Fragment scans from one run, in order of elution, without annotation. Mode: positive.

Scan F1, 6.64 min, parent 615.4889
95.085 85
123.086 64
123.118 85
149.096 77
165.092 82
252.125 63
261.122 63
305.135 65
317.172 100
317.203 82
322.170 64
501.316 65
613.387 80
615.495 85

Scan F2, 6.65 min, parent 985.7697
171.106 95
277.185 61
279.156 71
389.189 67
403.242 100
489.318 67
509.362 77
513.354 64
549.346 71
551.380 68
669.459 62
981.594 87
983.604 68
983.677 63

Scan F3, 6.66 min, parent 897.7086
193.117 62
427.212 56
429.266 45
511.269 41
553.357 44
562.351 44
569.359 44
570.362 49
608.380 44
613.369 45
689.473 41
894.569 41
895.562 98
895.636 100

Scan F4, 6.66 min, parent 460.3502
81.893 54
131.092 55
138.143 56
163.114 54
185.135 61
224.240 51
259.144 55
277.146 67
288.070 53
300.166 52
408.285 54
421.193 58
457.287 89
457.346 100

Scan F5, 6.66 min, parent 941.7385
141.056 69
227.123 65
261.146 64
277.113 74
298.136 71
326.949 66
363.229 77
445.303 81
531.362 71
545.318 77
587.366 76
631.424 68
937.565 73
939.584 100

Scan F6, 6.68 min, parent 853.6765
109.095 41
165.087 41
171.093 42
184.074 67
267.122 41
475.308 46
506.305 40
509.376 50
521.344 47
834.514 42
849.539 53
850.558 100
851.531 84
851.585 47

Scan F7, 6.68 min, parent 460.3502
111.089 61
119.075 63
164.130 62
189.166 74
203.176 86
213.113 66
215.147 90
223.108 72
231.121 92
375.194 61
415.344 78
423.339 65
441.322 100
441.367 90

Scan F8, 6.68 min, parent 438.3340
107.110 45
117.071 46
161.137 48
174.991 48
177.170 44
182.071 44
213.044 44
216.117 48
295.191 59
383.278 58
397.770 57
435.306 84
436.263 44
436.299 100

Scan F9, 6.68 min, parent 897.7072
135.116 52
147.115 72
177.128 68
251.143 54
279.159 54
308.232 55
379.199 64
520.359 55
569.366 69
619.337 54
831.533 53
893.548 56
894.523 62
895.564 100

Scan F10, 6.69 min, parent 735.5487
121.106 74
125.094 50
131.088 45
233.077 47
253.110 35
536.318 36
547.356 54
548.365 59
715.402 44
717.454 55
718.460 44
731.457 58
732.464 69
733.477 100

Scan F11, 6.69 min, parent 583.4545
125.099 36
137.132 52
160.124 35
186.140 38
209.184 45
211.141 51
245.226 33
385.251 37
409.310 38
484.320 34
567.426 41
580.374 34
581.355 79
581.388 100

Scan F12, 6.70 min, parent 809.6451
125.002 21
133.100 19
184.074 100
205.130 13
241.193 11
465.314 10
493.351 11
517.285 12
555.394 12
592.399 11
805.512 12
806.473 21
807.494 31
807.546 32

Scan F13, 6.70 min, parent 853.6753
151.082 56
184.070 100
209.118 54
308.205 70
311.246 67
333.159 54
459.292 51
489.287 50
617.438 52
669.479 70
837.549 59
850.520 54
851.530 78
851.585 76

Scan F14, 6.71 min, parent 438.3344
53.069 41
57.999 35
122.062 40
123.084 41
126.100 40
165.166 38
175.149 39
187.153 40
212.035 37
246.161 41
267.209 36
351.916 36
435.255 53
436.281 100

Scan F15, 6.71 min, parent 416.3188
123.040 72
130.077 70
133.108 64
143.085 66
153.065 72
172.125 68
173.139 70
175.099 76
225.767 73
229.160 77
313.164 70
401.344 74
414.283 86
414.328 100

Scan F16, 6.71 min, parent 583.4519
195.145 18
200.099 22
211.094 33
251.194 16
256.268 32
279.202 24
291.199 19
315.205 22
399.243 19
473.117 17
492.821 18
563.366 19
580.393 18
581.361 100

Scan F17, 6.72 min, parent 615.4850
141.127 30
161.132 32
163.044 36
197.078 49
206.884 31
218.051 31
277.219 31
317.136 41
317.172 100
319.193 42
321.161 35
612.396 35
613.357 45
613.417 87

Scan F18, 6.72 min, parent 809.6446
105.109 15
124.998 16
125.095 13
161.135 13
184.074 100
185.076 13
292.155 14
327.198 12
397.192 15
479.291 13
501.272 13
516.388 12
806.535 15
807.551 25

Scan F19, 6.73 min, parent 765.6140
121.027 65
163.110 67
165.084 82
167.120 71
226.952 68
349.241 62
439.281 74
490.313 64
503.326 97
547.372 62
747.508 63
752.080 62
763.484 100
763.505 72

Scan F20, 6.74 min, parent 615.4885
96.907 25
133.101 38
289.176 31
317.179 73
319.182 31
319.226 25
345.212 24
401.225 25
425.291 24
583.407 46
598.419 26
599.380 30
613.402 100
613.410 88

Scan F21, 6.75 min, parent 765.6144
133.101 72
175.112 52
181.136 46
185.136 47
193.129 50
261.110 48
333.179 46
347.216 65
435.303 59
761.435 68
761.483 52
761.528 86
762.514 100
763.488 99

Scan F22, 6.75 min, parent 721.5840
153.126 18
221.122 17
249.111 15
267.124 15
291.156 16
393.228 15
465.331 16
529.344 16
533.347 16
701.475 18
717.467 26
718.458 19
719.457 65
719.470 100

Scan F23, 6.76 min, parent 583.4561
131.086 21
132.838 25
160.127 25
174.111 21
175.109 30
195.109 29
211.090 23
247.165 24
293.209 37
299.105 22
331.194 22
408.301 25
580.391 45
581.378 100

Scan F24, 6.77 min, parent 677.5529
157.078 51
184.069 47
313.267 68
347.175 54
349.198 58
349.267 68
361.235 51
400.225 49
409.246 56
423.235 52
519.345 100
589.310 53
674.427 61
675.440 64

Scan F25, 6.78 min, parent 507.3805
139.072 30
145.819 33
147.115 43
161.102 30
217.118 30
265.144 31
283.903 31
288.147 35
295.215 30
302.174 29
453.396 30
465.331 57
492.159 34
505.342 100

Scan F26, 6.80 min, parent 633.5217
118.073 8
252.077 10
317.173 26
319.190 12
333.169 32
333.210 13
335.204 9
435.314 10
475.340 26
486.818 9
489.296 9
614.421 12
630.411 19
631.415 100

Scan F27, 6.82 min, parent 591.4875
95.083 3
105.069 2
107.088 2
109.100 2
119.084 3
135.117 3
157.100 4
173.134 2
253.198 2
317.171 9
411.362 71
412.364 20
413.368 4
589.429 100

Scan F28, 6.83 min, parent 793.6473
184.074 63
278.202 55
347.183 48
351.202 59
351.209 45
433.149 47
433.296 43
435.314 57
465.330 62
527.293 48
789.551 51
790.501 55
791.494 80
791.535 100

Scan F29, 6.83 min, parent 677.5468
119.084 78
171.142 89
199.961 77
267.156 81
317.167 92
333.167 93
365.138 87
381.196 89
393.229 83
464.313 94
521.374 84
663.444 100
674.443 94
675.449 87

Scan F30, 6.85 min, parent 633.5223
159.087 20
169.101 16
259.170 20
269.157 17
295.216 16
317.169 22
333.167 28
334.167 17
335.186 17
337.236 18
409.280 21
630.402 27
631.423 100
631.586 17

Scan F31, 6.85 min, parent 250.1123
105.034 19
150.049 17
151.054 16
169.066 11
176.064 55
177.070 35
178.072 21
179.064 14
202.065 26
203.073 100
204.082 81
205.080 18
232.074 33
234.122 12

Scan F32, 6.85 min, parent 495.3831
95.056 27
124.999 25
135.124 44
187.156 24
191.116 24
275.173 25
287.243 26
360.019 25
365.222 25
413.325 100
414.324 81
449.345 31
493.345 64
495.381 48

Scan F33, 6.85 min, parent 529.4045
95.087 12
101.061 11
104.885 10
109.028 11
153.092 11
155.121 11
175.156 13
187.091 10
233.113 49
234.115 15
235.125 15
319.224 100
320.229 27
527.362 21

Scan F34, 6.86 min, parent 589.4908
98.059 26
159.118 46
183.114 28
233.083 26
275.137 31
307.981 26
317.125 30
317.173 49
387.295 32
411.362 100
414.731 28
523.326 27
548.349 28
587.407 45

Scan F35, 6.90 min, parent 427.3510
135.126 7
141.070 6
149.059 6
149.137 7
173.094 6
187.172 7
189.021 8
189.065 6
221.222 6
270.227 6
291.122 6
311.232 6
425.287 100
425.376 7

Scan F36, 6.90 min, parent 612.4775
178.090 28
203.054 38
317.169 82
319.230 35
335.234 42
365.127 26
409.308 28
415.290 34
545.433 27
569.365 41
569.396 46
609.353 34
609.403 100
610.396 78

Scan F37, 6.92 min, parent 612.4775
165.089 44
203.052 60
257.145 52
295.183 38
317.172 100
318.173 43
319.185 33
319.228 39
423.344 33
569.392 36
609.383 46
609.427 38
610.409 62
610.443 49

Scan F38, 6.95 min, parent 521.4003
91.077 50
111.094 49
164.084 45
177.152 46
199.141 53
211.153 53
237.117 51
251.143 47
253.038 44
376.002 43
394.233 43
518.382 43
519.330 59
519.364 100

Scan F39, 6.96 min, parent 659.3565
81.987 49
119.087 58
137.093 52
259.170 45
317.172 68
347.211 93
361.190 50
387.209 80
391.240 54
401.226 44
421.265 62
656.486 47
657.431 100
657.471 65

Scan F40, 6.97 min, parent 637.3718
205.120 13
235.158 13
333.173 18
337.022 55
338.025 17
343.189 15
393.092 29
447.308 15
525.180 19
526.187 21
581.242 100
582.247 16
635.423 39
635.508 26

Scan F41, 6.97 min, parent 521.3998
123.081 39
131.081 80
181.083 40
198.221 44
209.083 53
229.081 49
325.128 44
338.164 39
366.196 43
405.225 39
459.348 43
478.374 52
519.115 46
519.358 100

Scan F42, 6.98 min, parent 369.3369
91.056 97
105.070 75
112.045 90
124.003 90
128.066 75
141.976 69
143.995 82
154.992 77
227.179 67
245.067 92
286.034 74
297.172 95
309.036 95
367.206 100

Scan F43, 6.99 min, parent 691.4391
93.069 61
107.079 70
142.937 64
151.076 62
184.069 63
184.086 79
191.107 61
233.080 74
307.273 63
391.247 93
417.219 60
449.348 86
571.413 77
689.456 100

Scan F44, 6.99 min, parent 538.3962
139.861 50
193.123 82
209.118 55
227.122 45
235.117 54
353.940 47
418.721 46
489.467 46
497.393 49
518.347 63
535.359 90
535.453 77
536.370 100
536.402 88

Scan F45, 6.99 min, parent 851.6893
125.091 52
196.099 57
279.152 41
286.990 55
321.242 43
331.212 41
369.301 58
535.333 43
547.306 45
597.311 45
839.553 43
848.539 54
849.518 86
849.568 100

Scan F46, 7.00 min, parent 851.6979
96.016 39
184.077 41
227.125 57
257.147 45
389.243 45
433.217 42
485.371 42
493.355 44
505.311 39
590.382 64
648.458 39
665.485 39
693.447 39
849.546 100

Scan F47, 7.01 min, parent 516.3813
95.087 25
147.812 28
165.125 22
203.147 30
208.078 23
213.093 24
233.087 23
239.176 23
261.110 22
311.256 30
321.234 27
415.282 26
513.358 70
514.362 100

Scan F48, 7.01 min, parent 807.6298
184.072 100
193.150 32
238.168 35
265.165 44
293.223 37
315.212 37
370.305 39
413.250 34
487.311 41
515.307 32
579.379 36
804.489 64
805.506 71
805.539 55

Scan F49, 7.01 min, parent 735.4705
125.093 20
175.146 19
235.179 19
267.163 23
435.279 25
439.229 22
608.358 19
615.445 38
616.433 20
719.506 19
731.461 30
732.484 20
733.484 100
735.470 73

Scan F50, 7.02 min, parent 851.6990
125.091 47
191.102 50
236.136 42
423.318 44
489.309 49
493.331 42
500.021 41
510.359 42
521.300 47
733.417 52
779.536 54
847.509 46
847.546 72
849.567 100

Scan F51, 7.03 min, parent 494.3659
95.087 27
167.137 27
206.178 27
218.209 28
224.934 28
228.155 30
327.290 30
381.279 100
445.467 27
459.105 32
459.309 30
475.306 27
491.345 87
492.339 51

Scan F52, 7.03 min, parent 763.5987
133.101 63
145.102 53
184.072 54
213.166 51
423.316 59
437.243 62
461.255 57
507.279 48
563.366 48
579.382 51
718.520 54
759.492 81
760.473 56
761.505 100

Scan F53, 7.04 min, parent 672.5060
137.098 30
277.215 21
345.203 27
347.254 37
381.226 22
427.360 29
487.332 23
616.383 23
668.446 25
668.954 21
669.429 100
670.421 36
670.468 33
670.931 30

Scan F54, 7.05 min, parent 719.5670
309.172 53
361.229 49
365.135 43
393.242 47
401.229 55
417.226 47
419.223 57
437.226 53
445.248 45
463.258 51
478.318 45
493.316 47
715.472 58
717.471 100

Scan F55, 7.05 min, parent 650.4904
183.795 24
193.123 28
323.181 78
340.243 23
393.221 24
407.293 35
447.328 30
517.310 25
538.420 25
593.449 24
607.373 25
647.442 100
648.440 91
648.514 43

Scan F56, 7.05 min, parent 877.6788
118.941 39
184.076 39
191.106 51
283.018 52
314.214 43
335.216 58
389.232 41
595.327 39
595.366 49
651.440 39
701.480 46
873.550 48
874.536 93
875.582 100

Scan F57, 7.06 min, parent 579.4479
50.986 19
149.101 18
189.134 19
191.101 19
217.191 20
266.962 20
267.118 22
313.213 22
319.194 18
323.149 28
326.223 19
576.402 31
577.404 100
579.450 19

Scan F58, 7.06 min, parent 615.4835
107.081 6
109.102 6
157.101 9
168.033 5
205.051 5
215.149 6
254.013 5
269.189 6
315.159 9
317.171 100
318.176 37
319.188 12
429.261 6
613.412 45

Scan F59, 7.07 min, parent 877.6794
113.100 35
177.133 58
184.078 49
211.060 39
251.123 41
411.316 41
481.349 43
556.396 37
705.419 35
873.553 40
874.517 41
874.578 51
875.560 82
877.689 100

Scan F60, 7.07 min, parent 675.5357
133.100 55
161.099 70
165.086 57
201.163 59
281.135 55
317.166 61
318.177 63
337.097 67
363.246 57
365.132 64
401.224 95
419.227 65
672.455 78
673.457 100

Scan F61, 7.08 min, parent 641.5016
157.089 34
163.104 41
345.201 52
346.214 70
361.700 34
438.339 39
455.347 42
599.456 42
606.392 46
606.483 35
606.902 40
638.403 52
638.440 69
639.408 100

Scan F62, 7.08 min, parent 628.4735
133.099 59
151.117 74
161.140 52
188.145 51
201.132 92
202.171 52
333.165 72
347.256 100
391.151 57
439.359 72
441.328 57
611.419 63
625.376 93
625.446 64

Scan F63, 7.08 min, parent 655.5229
105.068 43
117.070 34
145.104 31
150.103 37
158.105 48
284.261 46
317.158 36
333.173 38
347.251 39
361.241 39
512.337 57
652.417 48
652.510 42
653.439 100

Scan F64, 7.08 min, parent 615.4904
181.136 5
193.097 7
197.133 6
293.175 8
315.163 7
317.172 100
318.173 17
319.194 8
345.208 7
351.169 5
407.281 6
612.378 6
613.358 8
613.425 18

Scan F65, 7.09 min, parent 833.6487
177.134 50
184.075 57
347.183 44
347.221 37
491.317 41
551.296 82
603.393 38
665.457 39
829.531 47
829.593 38
831.521 100
831.541 55
831.559 97
831.588 48

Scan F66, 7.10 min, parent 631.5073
109.099 31
183.100 24
317.185 30
319.224 25
333.171 44
350.272 24
373.227 24
375.205 27
389.253 24
437.320 31
505.359 24
628.411 69
628.909 26
629.401 100

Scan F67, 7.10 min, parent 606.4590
135.119 36
184.074 35
267.162 37
281.136 32
283.263 63
522.389 30
543.386 35
581.345 33
603.314 32
603.406 100
603.419 47
603.440 99
604.419 51
604.437 51

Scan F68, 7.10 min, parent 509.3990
108.057 29
111.048 36
137.074 31
175.149 35
196.974 29
197.079 100
197.117 31
268.130 29
313.272 79
314.269 43
335.249 41
370.321 32
371.010 30
507.353 59

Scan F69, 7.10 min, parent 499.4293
105.068 22
119.088 23
121.101 24
123.118 33
133.101 35
135.115 21
145.103 25
161.131 26
175.148 100
187.149 33
189.164 97
191.178 49
215.173 21
497.356 33

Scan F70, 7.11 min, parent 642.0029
149.141 20
209.190 19
301.170 26
331.228 27
363.256 24
423.316 20
455.354 26
456.357 32
529.334 27
549.402 24
606.379 35
625.444 20
639.440 100
640.443 39

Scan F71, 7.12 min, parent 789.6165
155.164 22
184.072 31
417.227 21
431.287 23
461.303 26
507.278 32
507.287 32
531.371 29
785.455 28
785.551 72
786.052 100
786.546 36
787.058 45
787.523 25

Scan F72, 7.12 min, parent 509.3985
95.097 50
107.086 51
119.086 78
149.094 69
157.119 58
170.122 56
197.080 91
198.096 53
227.177 89
270.124 54
313.275 100
321.240 56
467.349 84
507.370 53

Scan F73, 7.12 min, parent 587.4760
95.085 37
109.064 30
159.120 24
256.979 24
317.181 21
323.239 23
331.161 26
349.738 27
421.256 34
584.382 54
584.888 100
585.391 99
585.442 24
585.904 38

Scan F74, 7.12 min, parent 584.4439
74.931 49
142.074 56
145.109 59
154.095 50
227.123 66
253.254 85
261.148 92
281.192 75
317.182 100
517.339 63
548.397 56
563.452 52
567.395 66
581.414 97

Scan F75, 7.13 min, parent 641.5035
137.133 24
211.094 23
345.200 36
353.227 23
365.139 23
429.209 23
429.261 22
451.328 23
456.319 25
579.409 20
625.438 21
638.419 27
638.460 20
639.447 100

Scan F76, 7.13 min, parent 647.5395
91.053 27
95.087 27
123.082 26
145.081 31
165.125 27
191.181 31
211.093 41
276.184 31
317.172 35
321.165 36
345.201 26
489.332 34
644.464 26
645.438 100

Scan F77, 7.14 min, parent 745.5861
95.085 39
171.131 40
184.071 56
233.077 49
375.195 42
409.283 40
434.219 50
463.244 76
465.278 41
567.339 43
741.489 56
742.477 55
743.497 100
743.514 80

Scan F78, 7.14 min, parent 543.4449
105.065 53
124.118 70
131.083 57
134.108 53
138.089 53
174.126 54
217.182 59
321.232 72
446.874 53
522.378 57
522.919 66
540.856 61
541.369 100
541.855 57

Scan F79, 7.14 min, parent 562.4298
159.117 4
233.118 10
249.150 6
261.143 11
267.156 5
267.268 6
321.235 5
322.148 5
359.222 5
361.182 5
365.259 6
495.182 5
559.416 100
560.419 46

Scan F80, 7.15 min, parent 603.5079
65.021 37
107.088 37
201.131 38
228.137 50
246.147 52
262.151 48
275.144 47
292.153 70
305.175 45
359.215 46
482.322 84
542.343 60
601.399 85
601.452 100

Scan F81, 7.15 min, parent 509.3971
109.026 35
153.129 35
157.096 37
160.086 35
197.080 100
215.183 38
227.135 37
313.273 86
314.282 49
380.783 38
453.331 40
506.351 49
507.329 49
507.372 67

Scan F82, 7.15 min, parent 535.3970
95.083 45
97.067 60
107.081 30
123.088 33
157.104 29
169.112 34
171.109 30
327.254 40
383.204 33
391.198 35
475.310 39
517.364 35
532.366 40
533.372 100

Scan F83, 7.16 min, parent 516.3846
134.104 27
147.114 22
175.111 29
202.122 40
220.136 28
230.117 34
248.127 100
249.131 55
257.246 31
258.253 22
266.132 31
344.183 41
404.206 43
456.307 57

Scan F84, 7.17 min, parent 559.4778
125.133 15
167.085 12
174.019 12
174.097 14
233.115 35
238.033 20
261.143 47
262.152 17
277.261 14
301.211 100
302.219 14
319.234 17
347.251 26
557.375 35

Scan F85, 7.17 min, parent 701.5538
167.111 34
184.076 31
193.123 31
233.076 29
305.129 26
318.173 26
401.229 68
402.219 44
403.245 43
406.221 27
417.264 32
532.334 30
681.402 29
699.475 100

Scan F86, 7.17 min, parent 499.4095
116.086 64
124.047 64
139.114 61
207.138 61
259.317 66
275.169 67
373.230 62
402.348 61
402.392 63
443.316 79
457.363 62
459.304 62
496.326 74
497.362 100

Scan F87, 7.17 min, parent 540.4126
117.068 20
155.106 25
164.073 20
171.096 24
193.175 21
221.109 22
243.101 30
287.132 33
321.256 25
419.267 19
465.323 19
491.568 23
537.372 100
538.372 35

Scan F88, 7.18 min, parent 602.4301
178.090 52
202.129 46
219.141 46
228.135 62
246.151 100
256.133 50
257.141 87
275.129 49
292.158 74
303.189 47
305.172 55
542.346 74
599.415 77
600.430 78

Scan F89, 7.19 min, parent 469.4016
111.043 65
111.079 64
127.111 68
137.090 69
157.088 64
176.921 69
201.132 69
203.188 71
215.139 64
261.146 69
283.193 81
321.249 83
339.251 71
466.812 100

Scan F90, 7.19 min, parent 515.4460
95.085 62
109.100 33
121.103 34
157.091 29
173.136 33
174.127 43
175.115 32
202.119 43
248.125 76
257.248 100
258.251 38
344.188 39
456.310 53
513.350 65

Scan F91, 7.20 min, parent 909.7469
191.097 56
249.109 61
257.062 53
441.226 74
451.300 69
452.303 64
491.343 52
521.372 56
523.372 55
563.388 61
617.324 71
905.562 70
906.626 59
907.579 100

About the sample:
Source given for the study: LapTop
Acquired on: maXis
Study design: 47 runs from 96-well plate positions, measured on a maXis instrument.
Title: LapTop v2
